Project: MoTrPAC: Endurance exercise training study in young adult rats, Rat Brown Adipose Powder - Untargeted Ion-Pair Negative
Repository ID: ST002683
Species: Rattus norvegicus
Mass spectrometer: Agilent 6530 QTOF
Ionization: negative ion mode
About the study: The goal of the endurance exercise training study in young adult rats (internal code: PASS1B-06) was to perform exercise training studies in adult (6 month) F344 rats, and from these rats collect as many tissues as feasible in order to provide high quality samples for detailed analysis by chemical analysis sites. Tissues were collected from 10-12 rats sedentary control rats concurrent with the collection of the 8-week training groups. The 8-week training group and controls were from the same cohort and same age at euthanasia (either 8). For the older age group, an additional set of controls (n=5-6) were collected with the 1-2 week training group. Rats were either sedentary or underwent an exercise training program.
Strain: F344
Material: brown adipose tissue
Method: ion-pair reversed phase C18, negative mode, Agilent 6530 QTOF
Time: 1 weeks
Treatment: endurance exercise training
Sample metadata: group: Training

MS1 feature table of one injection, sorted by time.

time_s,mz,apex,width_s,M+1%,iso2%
12,616.923,2.7e3,6,-,-
12,562.979,2.2e3,8,-,-
14,362.292,2.3e3,8,-,-
16,562.986,2.4e3,7,-,-
17,87.046,2.3e3,15,-,-
19,545.006,2.2e3,14,-,-
20,155.073,2.0e3,12,-,-
21,119.036,3.3e3,10,-,-
23,478.983,2.2e3,7,-,-
27,318.975,3.2e3,33,-,-
29,634.885,2.1e3,19,-,-
30,368.919,3.4e3,35,-,-
30,358.966,2.5e3,10,-,-
37,458.964,2.1e3,9,-,-
38,562.984,2.1e3,15,-,-
39,499.987,2.0e3,28,-,-
41,734.912,2.2e3,29,-,-
43,464.986,2.1e3,39,-,-
45,494.934,3.1e3,17,-,-
45,458.970,2.4e3,27,-,-
48,698.942,2.2e3,44,-,-
50,618.921,2.4e3,29,-,-
52,554.878,2.3e3,8,-,-
53,616.935,2.9e3,11,-,-
53,370.917,2.4e3,34,-,-
57,99.926,2.2e3,7,-,-
59,336.969,5.3e3,3,-,-
59,146.965,3.9e3,3,-,-
60,738.946,3.0e3,8,-,-
62,651.028,8.6e3,9,-,-
62,1114.963,4.7e3,10,-,-
62,946.969,4.6e3,8,-,-
62,1032.963,3.3e3,8,-,-
63,674.958,9.0e3,6,-,-
63,758.960,7.0e3,8,-,-
63,1034.938,5.9e3,6,-,-
63,496.973,5.7e3,4,-,-
63,945.971,4.6e3,9,-,-
63,1019.962,4.0e3,5,-,-
63,774.942,3.9e3,7,-,-
64,854.947,9.3e3,7,-,-
64,936.952,9.2e3,9,-,-
64,396.994,7.6e3,4,-,-
64,224.031,6.2e3,7,-,-
64,1198.946,6.0e3,4,-,-
64,952.931,5.3e3,4,-,-
64,1132.929,4.9e3,5,-,-
64,602.977,4.8e3,9,-,-
64,1130.952,4.2e3,8,-,-
64,676.962,3.9e3,7,-,-
64,520.971,3.5e3,8,-,-
64,954.928,3.3e3,4,-,-
64,1117.947,2.8e3,4,-,-
65,828.886,9.9e3,5,-,-
65,1186.864,9.7e3,5,-,-
65,798.938,8.8e3,7,-,-
65,254.977,7.7e3,7,-,-
65,716.933,7.6e3,7,-,-
65,700.957,7.2e3,9,-,-
65,924.869,7.0e3,5,-,-
65,994.900,6.3e3,6,-,-
65,1157.917,6.3e3,5,84,-
65,1076.910,6.1e3,6,-,-
65,814.912,5.9e3,8,-,-
65,158.996,5.2e3,7,-,-
65,912.892,4.7e3,5,-,-
65,1118.941,4.6e3,7,-,-
65,870.926,4.4e3,4,-,-
65,783.046,3.9e3,5,-,-
65,592.956,3.6e3,4,-,-
65,865.048,3.5e3,5,-,-
66,1139.051,9.8e3,5,38,53
66,1155.027,8.3e3,5,-,-
66,896.919,7.7e3,6,-,-
66,1059.046,6.8e3,7,-,-
66,1196.918,5.6e3,9,-,-
66,803.025,5.4e3,5,-,-
66,1088.997,5.3e3,5,-,-
66,227.109,4.9e3,7,-,-
66,885.028,4.9e3,5,-,-
66,1114.899,4.4e3,6,-,-
66,1187.946,4.2e3,5,-,-
66,1126.968,3.7e3,7,-,-
66,685.062,3.5e3,5,-,-
66,603.058,3.1e3,5,-,-
67,354.953,6.1e3,6,-,-
67,1080.976,3.5e3,4,-,-
67,1162.963,3.1e3,8,-,-
68,927.115,1.0e4,4,-,-
68,1025.098,9.8e3,5,38,-
68,1123.076,9.1e3,6,-,-
68,705.042,8.9e3,5,-,-
68,525.057,7.7e3,5,-,-
68,607.062,6.4e3,5,-,-
68,623.037,6.3e3,6,-,-
68,787.048,6.3e3,5,-,-
68,443.051,6.2e3,6,-,-
68,689.068,5.9e3,5,-,-
68,721.015,5.8e3,8,-,-
68,945.088,5.8e3,7,-,-
68,1107.094,5.6e3,7,-,-
68,1043.071,5.3e3,5,-,-
68,541.031,4.4e3,5,-,-
71,116.929,5.2e3,4,-,-
73,268.104,4.1e3,4,-,-
73,284.099,3.8e3,3,-,-
74,271.005,1.0e4,8,-,-
74,325.126,8.5e3,8,-,-
74,361.139,5.7e3,3,-,-
74,345.143,4.9e3,3,-,-
74,127.052,4.3e3,7,-,-
74,375.153,3.3e3,6,-,-
74,419.180,2.7e3,5,-,-
75,787.169,9.7e3,3,-,-
75,912.185,9.5e3,3,-,-
75,918.261,5.5e3,5,-,-
75,971.209,5.2e3,4,-,-
75,1000.229,4.8e3,3,-,-
75,875.214,4.4e3,4,-,-
75,771.061,4.3e3,4,-,-
75,750.198,4.2e3,4,-,-
75,286.979,3.1e3,6,-,-
76,714.107,8.2e3,4,-,-
76,741.145,7.7e3,4,-,-
76,616.131,7.2e3,4,-,-
76,966.136,5.0e3,4,-,-
76,521.034,4.1e3,4,-,-
76,1096.222,3.3e3,4,-,-
76,846.194,3.3e3,4,-,-
76,1186.636,3.1e3,4,-,-
76,537.005,2.2e3,5,-,-
77,791.229,2.2e3,4,-,-
77,526.183,2.1e3,6,-,-
77,666.212,2.1e3,4,-,-
78,466.125,7.0e3,8,28,-
78,304.072,5.2e3,8,-,-
78,595.148,3.2e3,4,-,-
78,89.025,3.0e3,16,-,-
78,278.982,2.8e3,4,-,-
78,81.955,2.5e3,7,-,-
79,905.385,9.9e3,3,-,-
79,643.250,9.0e3,4,32,-
79,339.064,4.0e3,6,-,-
79,286.062,3.8e3,5,-,-
79,664.213,2.5e3,4,-,-
79,628.178,2.5e3,5,-,-
79,388.161,2.5e3,6,-,-
80,118.053,8.8e3,7,-,-
80,523.272,6.8e3,4,-,-
80,174.090,5.7e3,6,-,-
80,166.031,5.6e3,4,-,-
80,708.222,4.1e3,4,-,-
80,291.045,4.1e3,4,-,-
80,714.278,3.9e3,3,-,-
80,131.082,3.0e3,7,-,-
80,583.207,3.0e3,4,-,-
80,424.098,2.9e3,4,-,-
80,426.132,2.8e3,5,-,-
80,577.154,2.8e3,4,-,-
81,333.180,8.7e3,4,-,-
81,458.194,7.9e3,6,-,-
81,327.126,6.8e3,6,23,-
81,277.060,5.6e3,6,-,-
81,396.121,4.6e3,4,-,-
81,472.180,4.0e3,6,29,-
81,430.151,3.4e3,4,-,-
81,157.039,2.3e3,6,-,-
81,298.114,2.3e3,8,-,-
82,359.153,8.8e3,6,19,-
82,283.115,8.7e3,5,-,-
82,114.057,4.4e3,4,-,-
82,271.107,3.1e3,6,-,-
82,796.284,2.5e3,4,-,-
82,139.987,2.0e3,6,-,-
83,457.169,8.6e3,4,-,-
83,313.129,8.1e3,3,-,-
83,98.008,4.8e3,4,-,-
83,212.066,2.5e3,5,-,-
84,369.100,9.9e3,3,-,-
84,269.123,3.9e3,4,-,-
84,552.171,3.6e3,4,-,-
84,303.131,2.5e3,6,-,-
84,119.036,2.4e3,20,-,-
84,347.111,2.4e3,4,-,-
84,401.169,2.2e3,5,-,-
84,346.014,2.1e3,5,-,-
85,121.089,7.2e3,6,-,-
85,299.138,6.9e3,7,-,-
85,168.043,6.4e3,16,-,-
85,281.031,6.3e3,5,-,-
85,243.064,3.8e3,8,-,-
85,307.074,3.2e3,5,-,-
85,103.040,3.0e3,7,-,-
85,417.130,2.9e3,6,-,-
85,293.063,2.9e3,5,-,-
85,647.165,2.4e3,6,-,-
86,279.074,9.5e3,9,-,-
86,173.010,9.5e3,11,-,-
86,255.131,9.0e3,6,13,-
86,331.119,5.8e3,8,-,-
